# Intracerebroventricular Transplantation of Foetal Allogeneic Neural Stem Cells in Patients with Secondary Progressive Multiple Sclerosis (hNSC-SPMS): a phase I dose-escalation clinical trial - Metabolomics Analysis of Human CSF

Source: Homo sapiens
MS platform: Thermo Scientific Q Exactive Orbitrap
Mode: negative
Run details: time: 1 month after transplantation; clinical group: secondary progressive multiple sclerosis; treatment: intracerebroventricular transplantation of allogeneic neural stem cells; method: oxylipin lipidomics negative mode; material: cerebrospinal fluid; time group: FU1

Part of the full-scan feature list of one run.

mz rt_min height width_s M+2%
171.1130 6.17 2.7e4 47 -
146.9376 6.17 3.1e4 3 -
116.9273 6.17 2.4e4 6 -
264.0302 6.19 2.3e4 4 -
249.1355 6.21 2.4e4 28 -
263.1514 6.21 2.3e4 27 -
141.0296 6.22 2.2e4 21 -
257.1043 6.27 2.3e4 12 -
463.2341 6.41 2.4e4 48 -
211.0730 6.43 2.3e4 23 -
267.1353 6.44 2.5e4 46 -
294.1461 6.44 2.3e4 16 -
143.0478 6.46 2.2e4 11 -
228.1139 6.48 2.4e4 39 -
447.0823 6.49 2.2e4 2 -
134.0110 6.50 2.5e4 42 -
196.1085 6.51 2.3e4 53 -
200.0460 6.54 2.2e4 30 -
294.1462 6.54 2.5e4 16 -
265.1559 6.56 2.5e4 10 -
231.9315 6.56 2.2e4 4 -
258.1354 6.56 2.2e4 40 -
257.1044 6.58 2.3e4 10 -
143.0478 6.61 2.4e4 24 -
150.0119 6.61 2.2e4 8 -
185.0713 6.63 2.3e4 27 -
316.0743 6.64 2.2e4 3 -
163.0697 6.67 2.4e4 38 -
120.0272 6.68 2.5e4 45 -
119.0432 6.68 2.3e4 32 -
146.9376 6.68 2.2e4 4 -
210.1243 6.71 2.3e4 10 -
127.0390 6.74 2.3e4 21 -
226.1194 6.77 2.2e4 11 -
171.1130 6.77 2.2e4 15 -
176.0710 6.80 2.2e4 6 -
141.0297 6.96 2.2e4 11 -
